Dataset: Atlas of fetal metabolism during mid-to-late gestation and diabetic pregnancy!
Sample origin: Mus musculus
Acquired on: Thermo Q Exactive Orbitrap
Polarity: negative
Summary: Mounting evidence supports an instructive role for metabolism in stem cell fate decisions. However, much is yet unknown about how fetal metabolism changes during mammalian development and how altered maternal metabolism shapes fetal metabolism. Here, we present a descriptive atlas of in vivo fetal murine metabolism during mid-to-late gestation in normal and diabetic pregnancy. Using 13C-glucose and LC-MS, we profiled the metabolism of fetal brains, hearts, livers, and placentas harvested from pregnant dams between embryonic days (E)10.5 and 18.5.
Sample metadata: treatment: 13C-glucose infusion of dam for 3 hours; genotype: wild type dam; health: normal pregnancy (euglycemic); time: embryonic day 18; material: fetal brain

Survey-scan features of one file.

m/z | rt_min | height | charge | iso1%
182.937 | 0.43 | 7.9e4 | - | -
166.030 | 0.43 | 2.8e4 | - | -
182.946 | 0.43 | 2.7e4 | - | -
167.051 | 0.43 | 2.3e4 | - | -
182.982 | 0.43 | 1.3e4 | - | -
166.067 | 0.49 | 1.2e4 | - | -
182.979 | 0.55 | 3.6e4 | - | -
184.976 | 0.55 | 1.1e4 | - | -
182.940 | 0.61 | 1.7e4 | - | -
105.934 | 0.66 | 9.0e3 | - | -
174.952 | 0.72 | 8.9e3 | - | -
166.028 | 0.83 | 3.3e4 | - | -
184.930 | 0.83 | 2.9e4 | - | -
94.991 | 0.83 | 1.1e4 | - | -
166.059 | 0.89 | 2.6e4 | - | -
237.132 | 0.89 | 9.4e3 | - | -
182.959 | 1.01 | 1.8e5 | - | -
182.986 | 1.01 | 4.4e4 | - | -
166.067 | 1.06 | 1.1e4 | - | -
154.945 | 1.17 | 1.5e4 | - | -
232.922 | 1.17 | 1.0e4 | - | -
182.929 | 1.23 | 3.4e4 | - | -
166.046 | 1.23 | 2.9e4 | - | -
184.950 | 1.23 | 2.2e4 | - | -
343.061 | 1.23 | 1.6e4 | - | -
167.052 | 1.28 | 2.7e4 | - | -
760.511 | 1.39 | 1.1e5 | - | -
838.555 | 1.39 | 1.0e5 | - | -
788.513 | 1.44 | 1.6e5 | 1 | 56
806.492 | 1.44 | 1.3e5 | - | -
878.491 | 1.44 | 1.2e5 | - | -
722.507 | 1.44 | 9.0e4 | - | -
772.523 | 1.44 | 8.9e4 | - | -
774.539 | 1.44 | 8.4e4 | - | -
564.340 | 1.44 | 8.2e4 | - | -
819.512 | 1.44 | 7.0e4 | - | -
121.320 | 1.44 | 4.7e4 | - | -
816.532 | 1.49 | 1.7e5 | 1 | 67
892.564 | 1.49 | 1.7e5 | 1 | 61
864.532 | 1.49 | 1.5e5 | 1 | 55
359.142 | 1.49 | 1.2e5 | - | -
894.577 | 1.49 | 1.1e5 | 1 | 52
814.517 | 1.49 | 1.1e5 | 1 | 54
91.175 | 1.49 | 1.0e5 | - | -
335.150 | 1.49 | 1.0e5 | - | -
368.260 | 1.49 | 9.7e4 | - | -
329.246 | 1.49 | 9.5e4 | - | -
259.244 | 1.49 | 8.8e4 | - | -
367.355 | 1.49 | 7.9e4 | - | -
358.301 | 1.49 | 7.7e4 | - | -
509.284 | 1.49 | 7.5e4 | - | -
88.172 | 1.49 | 7.2e4 | - | -
183.009 | 1.49 | 7.2e4 | - | -
421.223 | 1.49 | 7.0e4 | - | -
345.127 | 1.49 | 5.9e4 | - | -
336.325 | 1.49 | 5.8e4 | - | -
70.816 | 1.49 | 5.7e4 | - | -
90.951 | 1.49 | 5.5e4 | - | -
798.556 | 1.49 | 5.3e4 | - | -
255.198 | 1.49 | 4.7e4 | - | -
91.287 | 1.49 | 4.5e4 | - | -
87.837 | 1.49 | 4.0e4 | - | -
298.236 | 1.53 | 1.8e5 | - | -
88.061 | 1.53 | 1.7e5 | - | -
267.090 | 1.53 | 1.4e5 | - | -
280.329 | 1.53 | 1.3e5 | - | -
285.220 | 1.53 | 1.2e5 | - | -
555.268 | 1.53 | 1.2e5 | 1 | 32
387.181 | 1.53 | 1.2e5 | - | -
384.309 | 1.53 | 1.1e5 | - | -
321.171 | 1.53 | 1.1e5 | - | -
470.254 | 1.53 | 1.0e5 | - | -
431.134 | 1.53 | 1.0e5 | - | -
326.144 | 1.53 | 9.3e4 | - | -
400.303 | 1.53 | 7.1e4 | - | -
239.199 | 1.53 | 6.5e4 | - | -
341.267 | 1.53 | 5.6e4 | - | -
85.170 | 1.53 | 5.4e4 | - | -
824.577 | 1.53 | 4.8e4 | - | -
88.171 | 1.53 | 4.0e4 | - | -
283.312 | 1.58 | 1.7e5 | - | -
255.190 | 1.58 | 1.5e5 | - | -
248.078 | 1.58 | 1.5e5 | - | -
271.226 | 1.58 | 1.4e5 | - | -
322.236 | 1.58 | 1.3e5 | - | -
244.135 | 1.58 | 1.2e5 | - | -
241.179 | 1.58 | 1.1e5 | - | -
225.184 | 1.58 | 1.0e5 | - | -
331.262 | 1.58 | 1.0e5 | - | -
70.316 | 1.58 | 8.7e4 | - | -
401.287 | 1.58 | 8.2e4 | - | -
391.245 | 1.58 | 7.7e4 | - | -
280.190 | 1.58 | 7.7e4 | - | -
373.167 | 1.58 | 7.4e4 | - | -
806.585 | 1.58 | 7.2e4 | - | -
291.121 | 1.58 | 7.0e4 | - | -
838.516 | 1.58 | 6.9e4 | - | -
279.888 | 1.58 | 6.8e4 | - | -
344.278 | 1.58 | 6.3e4 | - | -
295.121 | 1.58 | 6.0e4 | - | -
804.570 | 1.58 | 5.8e4 | - | -
88.059 | 1.58 | 5.8e4 | - | -
801.568 | 1.58 | 4.1e4 | - | -
355.165 | 1.64 | 1.6e5 | - | -
265.106 | 1.64 | 1.5e5 | - | -
269.137 | 1.64 | 1.3e5 | - | -
329.267 | 1.64 | 1.2e5 | - | -
283.316 | 1.64 | 1.2e5 | - | -
293.175 | 1.64 | 1.2e5 | - | -
197.152 | 1.64 | 1.1e5 | - | -
524.295 | 1.64 | 1.1e5 | - | -
385.163 | 1.64 | 1.1e5 | - | -
283.213 | 1.64 | 1.1e5 | - | -
341.278 | 1.64 | 1.1e5 | - | -
307.273 | 1.64 | 1.0e5 | - | -
252.231 | 1.64 | 9.0e4 | - | -
183.137 | 1.64 | 7.7e4 | - | -
299.256 | 1.64 | 7.0e4 | - | -
313.236 | 1.64 | 6.6e4 | - | -
210.148 | 1.64 | 5.0e4 | - | -
776.542 | 1.64 | 5.0e4 | - | -
223.026 | 1.64 | 4.0e4 | - | -
823.574 | 1.69 | 1.2e5 | - | -
308.221 | 1.69 | 1.2e5 | - | -
278.195 | 1.69 | 1.1e5 | - | -
848.592 | 1.69 | 9.6e4 | - | -
91.175 | 1.69 | 8.7e4 | - | -
763.555 | 1.69 | 8.1e4 | - | -
401.157 | 1.69 | 7.8e4 | - | -
199.132 | 1.69 | 6.8e4 | - | -
254.203 | 1.69 | 5.1e4 | - | -
341.176 | 1.69 | 4.5e4 | - | -
436.279 | 1.74 | 1.5e5 | - | -
500.274 | 1.74 | 1.4e5 | - | -
185.116 | 1.74 | 1.3e5 | - | -
464.311 | 1.74 | 7.8e4 | - | -
201.147 | 1.74 | 7.5e4 | - | -
99.079 | 1.74 | 5.1e4 | - | -
328.247 | 1.79 | 1.4e5 | - | -
409.233 | 1.79 | 1.4e5 | - | -
242.174 | 1.79 | 1.2e5 | - | -
148.950 | 1.79 | 1.1e5 | - | -
187.132 | 1.79 | 9.2e4 | - | -
182.934 | 1.79 | 8.5e4 | - | -
182.971 | 1.79 | 7.2e4 | - | -
580.321 | 1.79 | 6.3e4 | - | -
184.132 | 1.79 | 5.9e4 | - | -
604.320 | 1.79 | 5.5e4 | - | -
479.293 | 1.79 | 5.4e4 | - | -
239.127 | 1.79 | 3.2e4 | - | -
465.141 | 1.84 | 1.5e5 | - | -
528.289 | 1.84 | 1.3e5 | - | -
257.137 | 1.84 | 1.2e5 | - | -
213.013 | 1.84 | 9.1e4 | - | -
182.987 | 1.84 | 8.5e4 | - | -
241.142 | 1.84 | 6.9e4 | - | -
345.204 | 1.84 | 6.0e4 | - | -
99.043 | 1.84 | 5.5e4 | - | -
246.078 | 1.84 | 5.2e4 | - | -
435.248 | 1.84 | 3.0e4 | - | -
916.464 | 1.89 | 1.6e5 | 2 | 105
173.116 | 1.89 | 1.5e5 | - | -
514.280 | 1.89 | 1.5e5 | - | -
222.042 | 1.89 | 8.0e4 | - | -
313.117 | 1.89 | 8.0e4 | - | -
213.111 | 1.89 | 7.5e4 | - | -
259.153 | 1.89 | 6.3e4 | - | -
232.568 | 1.89 | 4.4e4 | - | -
127.074 | 1.94 | 1.5e5 | - | -
903.456 | 1.94 | 1.4e5 | 2 | 105
196.023 | 1.94 | 1.1e5 | - | -
145.085 | 1.94 | 9.4e4 | - | -
280.205 | 1.94 | 8.9e4 | - | -
229.154 | 1.94 | 8.2e4 | - | -
227.174 | 1.94 | 6.6e4 | - | -
218.047 | 1.94 | 6.0e4 | - | -
175.095 | 1.94 | 5.8e4 | - | -
197.080 | 1.94 | 5.7e4 | - | -
241.106 | 1.94 | 5.3e4 | - | -
91.038 | 1.94 | 3.8e4 | - | -
187.095 | 1.99 | 1.6e5 | - | -
215.090 | 1.99 | 1.5e5 | - | -
169.085 | 1.99 | 1.5e5 | - | -
254.114 | 1.99 | 1.4e5 | - | -
233.101 | 1.99 | 1.3e5 | - | -
189.111 | 1.99 | 1.3e5 | - | -
200.127 | 1.99 | 1.1e5 | - | -
229.106 | 1.99 | 9.4e4 | - | -
214.143 | 1.99 | 9.1e4 | - | -
243.121 | 1.99 | 8.7e4 | - | -
185.080 | 1.99 | 8.4e4 | - | -
226.106 | 1.99 | 7.3e4 | - | -
213.075 | 1.99 | 6.6e4 | - | -
201.075 | 1.99 | 6.2e4 | - | -
211.095 | 1.99 | 5.8e4 | - | -
155.069 | 1.99 | 5.3e4 | - | -
227.090 | 1.99 | 5.1e4 | - | -
149.059 | 1.99 | 5.1e4 | - | -
245.137 | 1.99 | 4.3e4 | - | -
215.127 | 1.99 | 4.3e4 | - | -
245.101 | 1.99 | 4.2e4 | - | -
152.069 | 1.99 | 3.8e4 | - | -
185.043 | 1.99 | 3.0e4 | - | -
145.048 | 2.04 | 1.7e5 | - | -
140.069 | 2.04 | 9.0e4 | - | -
185.127 | 2.04 | 3.5e4 | - | -
137.022 | 2.04 | 3.0e4 | - | -
188.091 | 2.09 | 1.8e5 | - | -
184.059 | 2.09 | 7.1e4 | - | -
156.064 | 2.09 | 4.9e4 | - | -
310.127 | 2.09 | 4.4e4 | - | -
201.122 | 2.09 | 2.7e4 | - | -
244.117 | 2.09 | 2.4e4 | - | -
249.086 | 2.09 | 1.9e4 | - | -
186.111 | 2.14 | 1.6e5 | - | -
172.989 | 2.14 | 1.4e5 | - | -
118.049 | 2.14 | 7.2e4 | - | -
166.021 | 2.14 | 2.8e4 | - | -
166.044 | 2.14 | 2.8e4 | - | -
136.989 | 2.14 | 1.5e4 | - | -
154.035 | 2.14 | 1.3e4 | - | -
182.970 | 2.20 | 6.1e4 | - | -
179.009 | 2.20 | 5.9e4 | - | -
139.005 | 2.20 | 4.4e4 | - | -
242.005 | 2.20 | 2.2e4 | - | -
94.990 | 2.20 | 1.8e4 | - | -
74.989 | 2.20 | 1.6e4 | - | -
186.075 | 2.20 | 1.6e4 | - | -
93.033 | 2.25 | 3.0e4 | - | -
231.133 | 2.25 | 2.9e4 | - | -
209.088 | 2.25 | 2.5e4 | - | -
166.064 | 2.25 | 2.0e4 | - | -
161.080 | 2.25 | 1.9e4 | - | -
253.078 | 2.25 | 1.9e4 | - | -
241.070 | 2.25 | 1.3e4 | - | -
121.022 | 2.30 | 5.9e4 | - | -
149.026 | 2.30 | 2.8e4 | - | -
343.060 | 2.30 | 2.6e4 | - | -
184.950 | 2.30 | 2.4e4 | - | -
121.021 | 2.30 | 2.2e4 | - | -
296.080 | 2.35 | 6.0e4 | - | -
152.033 | 2.35 | 2.0e4 | - | -
141.053 | 2.35 | 1.6e4 | - | -
182.941 | 2.35 | 1.4e4 | - | -
251.163 | 2.35 | 1.1e4 | - | -
121.013 | 2.41 | 9.1e4 | - | -
121.043 | 2.41 | 5.1e4 | - | -
121.031 | 2.41 | 3.6e4 | - | -
232.117 | 2.41 | 3.4e4 | - | -
127.049 | 2.41 | 2.8e4 | - | -
188.033 | 2.41 | 2.5e4 | - | -
120.992 | 2.41 | 2.2e4 | - | -
94.990 | 2.41 | 1.2e4 | - | -
188.984 | 2.46 | 1.4e5 | - | -
304.076 | 2.46 | 7.6e4 | 1 | 17
411.185 | 2.46 | 5.6e4 | - | -
279.054 | 2.46 | 2.3e4 | - | -
174.021 | 2.46 | 1.7e4 | - | -
160.947 | 2.46 | 1.5e4 | - | -
160.023 | 2.46 | 1.4e4 | - | -
183.064 | 2.46 | 1.3e4 | - | -
182.955 | 2.52 | 7.5e4 | - | -
277.057 | 2.52 | 6.4e4 | - | -
130.929 | 2.52 | 3.4e4 | - | -
166.045 | 2.52 | 3.0e4 | - | -
166.046 | 2.52 | 2.5e4 | - | -
146.026 | 2.52 | 2.2e4 | - | -
132.866 | 2.52 | 1.6e4 | - | -
263.063 | 2.52 | 1.5e4 | - | -
125.898 | 2.52 | 1.5e4 | - | -
133.085 | 2.52 | 1.1e4 | - | -
223.026 | 2.52 | 9.3e3 | - | -
121.038 | 2.57 | 1.5e5 | - | -
99.007 | 2.57 | 3.9e4 | - | -
123.900 | 2.57 | 3.4e4 | - | -
77.038 | 2.57 | 1.7e4 | - | -
132.927 | 2.57 | 1.7e4 | - | -
479.211 | 2.57 | 1.5e4 | - | -
276.052 | 2.57 | 1.3e4 | - | -
137.984 | 2.57 | 1.1e4 | - | -
380.183 | 2.57 | 9.9e3 | - | -
217.106 | 2.63 | 6.0e4 | - | -
210.005 | 2.63 | 4.1e4 | - | -
708.005 | 2.63 | 1.4e4 | - | -
214.069 | 2.63 | 1.3e4 | - | -
377.139 | 2.67 | 5.8e4 | - | -
166.955 | 2.67 | 2.6e4 | - | -
144.010 | 2.67 | 2.4e4 | - | -
100.021 | 2.67 | 2.4e4 | - | -
114.934 | 2.67 | 2.1e4 | - | -
698.999 | 2.67 | 2.0e4 | 3 | 87
168.028 | 2.67 | 9.5e3 | - | -
151.049 | 2.73 | 1.1e5 | - | -
182.936 | 2.73 | 9.3e4 | - | -
166.029 | 2.73 | 3.2e4 | - | -
197.021 | 2.73 | 3.1e4 | - | -
138.054 | 2.73 | 2.4e4 | - | -
204.031 | 2.73 | 1.6e4 | - | -
72.968 | 2.73 | 1.4e4 | - | -
178.070 | 2.73 | 9.5e3 | - | -
312.009 | 2.78 | 4.7e4 | - | -
355.095 | 2.78 | 3.8e4 | - | -
220.934 | 2.78 | 3.4e4 | - | -
204.911 | 2.78 | 3.2e4 | - | -
316.042 | 2.78 | 2.0e4 | - | -
126.054 | 2.78 | 1.9e4 | - | -
277.117 | 2.78 | 1.3e4 | - | -
527.128 | 2.78 | 1.2e4 | - | -
208.932 | 2.78 | 1.0e4 | - | -
139.973 | 2.78 | 9.9e3 | - | -
206.044 | 2.84 | 1.8e5 | - | -
250.034 | 2.84 | 1.5e5 | - | -
113.034 | 2.84 | 1.2e5 | - | -
177.020 | 2.84 | 9.4e4 | 1 | 11
122.965 | 2.84 | 9.2e4 | - | -
194.904 | 2.84 | 6.3e4 | - | -
290.027 | 2.84 | 6.2e4 | - | -
188.937 | 2.84 | 5.6e4 | - | -
140.976 | 2.84 | 3.6e4 | - | -
199.016 | 2.84 | 3.0e4 | - | -
151.005 | 2.84 | 2.6e4 | - | -
266.008 | 2.84 | 2.2e4 | - | -
172.059 | 2.84 | 1.9e4 | - | -
231.075 | 2.84 | 1.9e4 | - | -
188.000 | 2.84 | 1.8e4 | - | -
377.980 | 2.84 | 1.7e4 | - | -
244.903 | 2.84 | 1.4e4 | - | -
255.046 | 2.84 | 1.2e4 | - | -
491.987 | 2.84 | 1.2e4 | - | -
217.117 | 2.89 | 4.9e4 | - | -
272.016 | 2.89 | 4.6e4 | - | -
183.028 | 2.89 | 3.5e4 | - | -
182.979 | 2.89 | 3.2e4 | - | -
228.930 | 2.89 | 3.1e4 | - | -
206.948 | 2.89 | 2.4e4 | - | -
154.945 | 2.89 | 2.4e4 | - | -
175.059 | 2.89 | 2.0e4 | - | -
421.165 | 2.89 | 2.0e4 | - | -
173.955 | 2.89 | 2.0e4 | - | -
168.997 | 2.89 | 1.8e4 | - | -
156.941 | 2.89 | 1.8e4 | - | -
235.951 | 2.89 | 1.6e4 | - | -
140.963 | 2.89 | 1.5e4 | - | -
268.069 | 2.89 | 1.5e4 | - | -
174.952 | 2.89 | 1.5e4 | - | -
88.047 | 2.89 | 1.4e4 | - | -
166.038 | 2.89 | 1.2e4 | - | -
260.927 | 2.89 | 1.1e4 | - | -
297.915 | 2.89 | 9.7e3 | - | -
186.963 | 2.89 | 9.5e3 | - | -
184.966 | 2.94 | 6.3e4 | - | -
215.045 | 2.94 | 3.6e4 | - | -
192.031 | 2.94 | 3.5e4 | - | -
182.945 | 2.94 | 2.8e4 | - | -
187.106 | 2.94 | 2.5e4 | - | -
152.044 | 2.94 | 1.8e4 | - | -
138.985 | 2.94 | 1.8e4 | - | -
167.044 | 2.94 | 1.7e4 | - | -
103.013 | 2.94 | 1.2e4 | - | -
133.990 | 2.99 | 6.4e4 | - | -
197.961 | 2.99 | 4.4e4 | - | -
397.169 | 2.99 | 3.1e4 | - | -
222.075 | 2.99 | 3.0e4 | - | -
217.001 | 2.99 | 2.7e4 | - | -
166.059 | 2.99 | 2.4e4 | - | -
158.044 | 2.99 | 2.3e4 | - | -
281.087 | 2.99 | 2.0e4 | - | -
215.101 | 2.99 | 1.7e4 | - | -
438.152 | 2.99 | 1.5e4 | - | -
134.971 | 2.99 | 1.4e4 | - | -
164.984 | 2.99 | 1.3e4 | - | -
171.958 | 2.99 | 8.7e3 | - | -
227.065 | 3.05 | 1.5e5 | 1 | 13
290.061 | 3.05 | 6.5e4 | - | -
255.087 | 3.05 | 3.8e4 | - | -
243.133 | 3.05 | 3.4e4 | - | -
223.074 | 3.05 | 3.4e4 | - | -
252.085 | 3.05 | 3.2e4 | - | -
263.042 | 3.05 | 2.8e4 | - | -
249.047 | 3.05 | 1.9e4 | - | -
460.190 | 3.05 | 1.8e4 | - | -
236.002 | 3.05 | 1.7e4 | - | -
258.144 | 3.05 | 1.2e4 | - | -
97.027 | 3.05 | 9.5e3 | - | -
166.029 | 3.10 | 2.8e4 | - | -
138.939 | 3.10 | 2.1e4 | - | -
284.086 | 3.10 | 1.9e4 | - | -
218.085 | 3.10 | 1.5e4 | - | -
465.195 | 3.10 | 1.4e4 | - | -
94.982 | 3.10 | 8.8e3 | - | -
325.153 | 3.10 | 8.7e3 | - | -
446.174 | 3.15 | 1.2e5 | 1 | 18
149.045 | 3.15 | 5.1e4 | - | -
111.007 | 3.15 | 3.2e4 | - | -
320.893 | 3.15 | 1.9e4 | - | -
182.941 | 3.15 | 1.8e4 | - | -
314.133 | 3.15 | 1.3e4 | - | -
429.125 | 3.15 | 1.2e4 | - | -
112.997 | 3.15 | 1.1e4 | - | -
219.938 | 3.15 | 8.6e3 | - | -
